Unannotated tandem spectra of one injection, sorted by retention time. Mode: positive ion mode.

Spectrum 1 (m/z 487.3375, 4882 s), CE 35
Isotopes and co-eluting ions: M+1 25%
356.1713:100 469.3387:19 468.4221:10 441.4365:5 370.4157:4 328.2532:4 343.3213:3 344.3999:2 369.4008:2

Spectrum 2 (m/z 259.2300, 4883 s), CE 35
241.2966:100 113.9757:10 246.8516:9 137.0782:3

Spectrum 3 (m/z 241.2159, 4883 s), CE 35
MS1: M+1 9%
223.1045:100 205.2164:23 156.9686:6 170.9932:6 185.0608:6 143.0985:4 195.2434:3 199.0874:3 129.0437:2

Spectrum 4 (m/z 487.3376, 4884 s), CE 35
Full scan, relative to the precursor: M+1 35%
356.2317:100 469.4188:18 370.2001:5 369.2914:4 468.5159:4 328.2012:3 338.2990:2 343.3226:2

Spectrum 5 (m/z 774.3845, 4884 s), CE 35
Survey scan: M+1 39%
513.2352:100 512.3453:60 514.2449:41 366.1444:30 411.2973:24 364.9937:15 338.2107:11 758.5541:6 729.7359:4 348.2325:4 494.4105:4 412.2877:4 263.0380:4 659.3052:3 367.3035:3 337.2867:3 589.3147:3 346.8909:3 339.2797:3 645.4644:3 469.5709:3 264.1306:3 363.6942:3 681.1016:2 690.8136:2 349.2521:2

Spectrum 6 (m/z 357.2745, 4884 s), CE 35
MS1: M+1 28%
341.4248:100 314.9334:11 314.1543:9 342.2739:4 284.0722:4 190.9467:3 349.7539:3 133.0326:3 200.0858:3 273.3068:2

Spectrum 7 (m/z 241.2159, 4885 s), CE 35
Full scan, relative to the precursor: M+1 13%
223.2055:100 205.1962:24 157.0480:9 185.1545:6 171.1886:4 195.2330:3 143.0160:3 153.1390:2

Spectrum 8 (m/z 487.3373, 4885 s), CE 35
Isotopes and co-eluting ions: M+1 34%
356.1680:100 469.2844:10 328.1293:5 370.4302:5 468.3899:4 441.3835:2 466.4301:2

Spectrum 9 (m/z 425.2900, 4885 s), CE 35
407.3343:100 389.2698:41 371.2965:19 307.1354:11 337.3984:9 353.1599:6 235.0822:5 386.6928:4 335.2532:3 309.3774:3 326.6625:3 416.2740:3 298.1935:2 198.9677:2 303.1677:2 289.0006:2

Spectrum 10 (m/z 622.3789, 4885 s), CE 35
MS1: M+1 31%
426.0697:100 425.3068:57 605.5695:56 407.7500:38 509.6866:36 600.4899:28 564.4409:27 586.6237:25 587.5301:23 560.0501:18 523.4814:16 396.3678:16 389.3511:15 443.1673:15 390.3447:15 607.3851:13 604.3304:12 353.3272:12 371.3568:11 552.5274:11 296.2863:11 461.1223:11 447.1140:10 470.3019:10 551.4570:10 383.2917:9 489.6720:9 557.1780:8 467.4432:8 469.3151:8 463.4517:7 574.3471:7 537.6171:7 227.1974:7 273.9933:6 577.8513:6

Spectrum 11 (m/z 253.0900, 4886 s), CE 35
235.1540:100 189.2363:46 151.1516:44 122.9215:28 207.1978:25 211.1393:23 111.0230:22 197.2472:16 226.1354:15 123.9149:11 178.8907:8

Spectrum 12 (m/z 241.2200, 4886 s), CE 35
223.0961:100 205.1883:27 156.9397:8 171.1694:8 185.0202:6 195.0540:5 112.8514:3 136.9548:2

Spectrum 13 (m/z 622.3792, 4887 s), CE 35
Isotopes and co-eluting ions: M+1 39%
408.1837:100 426.1345:53 605.3004:29 425.1662:26 390.4081:19 372.3978:18 389.7195:17 393.1049:13 329.0276:11 585.0570:11 449.8731:11 461.1284:11 502.2189:10 249.0880:9 546.1399:9 578.7168:8 591.4399:8 569.9843:7 510.1707:7 527.4237:7 579.4648:6 519.4734:6 534.6231:5 550.8023:5 396.1464:5 558.0613:5 211.0588:5 387.1358:4 588.3894:4 552.1243:4 463.4011:4 467.1428:4 444.2661:4 476.4670:4 507.2474:4 541.5063:3

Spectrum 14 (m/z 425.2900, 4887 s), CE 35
407.3877:100 389.3230:49 371.3338:26 307.2103:16 173.1847:12 343.2962:10 416.4358:10 311.2726:9 353.3495:8 277.2038:8 359.4237:7 366.3853:5 245.1036:5 321.0786:5 301.2762:4 191.0487:4 291.2328:4 187.0851:4 292.7484:3 377.9676:3 225.1575:3 376.3290:3 234.9770:3 361.3918:3 408.4187:3 160.9350:3 171.0965:2 197.0947:2 234.1172:2 352.1928:2 182.9361:2

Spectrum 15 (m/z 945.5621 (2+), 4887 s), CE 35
1876.7731:100 1875.4349:56 1886.2458:29 1835.4744:26 1887.3478:26 1866.4612:24 906.4738:16 908.0922:14 885.3561:13 636.4131:12 1513.0851:10 1784.3956:10 1005.4724:9 1118.6206:9 1781.1561:9 1682.2571:8 772.3209:6 1725.0144:6 1831.0227:6 1750.4174:5 1173.9026:5 1083.5520:5 984.5251:5 1826.9159:5 641.7574:5 927.6006:5 1336.3666:4 894.2524:4 781.5262:4 834.4489:4 1246.0654:4 1889.2443:4 1154.7336:4 1206.8582:4 701.5305:4 928.6436:4

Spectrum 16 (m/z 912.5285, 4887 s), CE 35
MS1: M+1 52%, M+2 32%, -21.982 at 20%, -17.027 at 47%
880.4327:100 799.5034:80 782.1058:75 814.5861:68 889.0370:57 877.3254:51 779.8150:42 608.5186:39 706.8794:35 436.2923:34 910.6103:31 580.2429:29 731.6141:29 800.3354:27 746.3721:27 765.8248:22 282.1651:21 792.8340:20 445.1635:20 474.4932:19 740.3747:19 680.5383:18 755.6443:17 894.3702:16 762.6624:15 432.6698:14 462.4647:14 876.5629:13 753.7045:11 306.1496:11 619.5515:8

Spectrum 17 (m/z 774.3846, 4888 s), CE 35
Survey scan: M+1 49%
512.2032:100 365.2200:33 410.3143:18 337.3334:9 494.3367:5 756.4924:4 347.2475:3 263.2893:3

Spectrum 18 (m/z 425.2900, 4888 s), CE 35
407.2625:100 389.2799:41 371.3201:20 307.2182:7 353.2598:5 347.2143:5 324.9791:5 266.8736:4 303.1512:3 378.7830:3 339.2215:3 305.2081:3 366.6580:2 381.2232:2 405.0591:2

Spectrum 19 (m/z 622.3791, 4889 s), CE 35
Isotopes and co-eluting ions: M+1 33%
557.6191:100 605.7704:83 425.2913:79 408.4578:73 571.2737:67 365.3763:67 426.2142:64 613.3264:63 509.1010:59 473.0543:56 552.6619:48 529.0014:45 390.2680:44 443.0562:44 460.5418:42 442.2069:32 451.8762:30 371.3597:27 501.8785:25 397.7055:25 578.0524:24 500.0139:23 561.5669:23 504.9028:23 347.8957:22 588.4587:21 482.4608:19 263.9882:16 287.0804:14 539.5478:11 503.3525:10 405.3087:10

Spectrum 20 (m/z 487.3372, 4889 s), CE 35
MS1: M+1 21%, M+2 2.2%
357.1700:100 356.2116:55 470.1691:17 469.2795:7 429.4220:3 329.2457:2 328.2280:2

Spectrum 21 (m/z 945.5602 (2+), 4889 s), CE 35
1872.6256:100 987.7322:53 1336.6674:52 906.4708:49 1189.7039:46 1854.1022:41 1118.8073:38 1883.4696:38 1083.4385:38 907.9807:37 1005.4714:37 772.5144:34 984.4798:32 1154.5620:28 807.4597:28 1477.6333:28 1667.5919:25 1842.7484:23 1881.0333:22 1008.3853:21 1070.9619:19 1857.6702:19 885.3564:19 991.7121:17 1828.1062:17 455.8485:16 701.3381:15 909.2918:14 752.7651:14 1709.2076:13 1859.7488:13 646.1566:13 1805.4723:13 1814.0491:12 1832.9534:12 1885.2797:12

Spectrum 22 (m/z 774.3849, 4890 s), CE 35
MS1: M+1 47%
512.2720:100 365.2312:37 410.3111:11 337.3134:11 263.0056:7 347.1599:7 494.3625:3 756.4885:3 755.7684:2

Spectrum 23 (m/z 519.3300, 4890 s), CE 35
500.3704:100 501.4390:72 184.0387:26 185.0147:3

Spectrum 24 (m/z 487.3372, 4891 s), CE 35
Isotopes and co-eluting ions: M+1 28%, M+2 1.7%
357.2709:100 356.2163:32 470.3498:10 339.0793:4 471.2696:4 329.2054:3

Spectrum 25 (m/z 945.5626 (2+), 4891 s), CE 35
1851.5536:100 1872.4132:64 1779.5814:24 907.9648:22 1852.2689:19 885.5137:19 906.3463:18 1887.3000:15 1760.2648:15 1889.1990:13 1840.4083:12 1336.7804:11 1118.3435:10 1119.5074:9 765.6877:8 718.5215:8 736.4057:8 772.2960:8 1477.5627:7 1865.1383:7 1767.3026:6 1005.4628:6 914.7935:6 892.3860:6 1154.8964:6 1449.7074:6 928.6534:6 984.6569:6 1829.0004:6 837.0076:6 1808.1910:5 1803.4431:5 1402.6561:4 1856.9564:4 424.3824:4 1189.7170:4

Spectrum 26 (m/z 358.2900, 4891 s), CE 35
340.3025:100 227.0218:5 341.3558:3

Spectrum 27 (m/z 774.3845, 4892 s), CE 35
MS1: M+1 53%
512.2610:100 365.2394:39 410.3513:17 337.2376:12 347.2502:5 494.2557:4 263.1349:4

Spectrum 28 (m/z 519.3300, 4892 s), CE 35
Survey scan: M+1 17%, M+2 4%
501.4142:100 500.4041:79 184.0453:32 338.6901:4 457.4385:4 185.0587:3 262.9853:3

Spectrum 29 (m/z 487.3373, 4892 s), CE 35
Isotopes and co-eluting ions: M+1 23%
357.2676:100 356.2312:26 470.1215:20 442.5356:5 328.7310:4 414.1527:3 339.2612:3 344.3264:3 322.9229:2

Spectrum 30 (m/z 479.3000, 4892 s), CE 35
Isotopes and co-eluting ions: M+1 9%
461.2849:100 338.2961:52 460.2682:32 337.3475:30 470.1832:5 358.3033:4 418.2192:4 417.1710:3 462.4478:2

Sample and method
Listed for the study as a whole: food metagenome, blank sample
Mass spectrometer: LTQ-FT (Thermo Fisher Scientific)
Sample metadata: food: Natto; organism: food metagenome
Project: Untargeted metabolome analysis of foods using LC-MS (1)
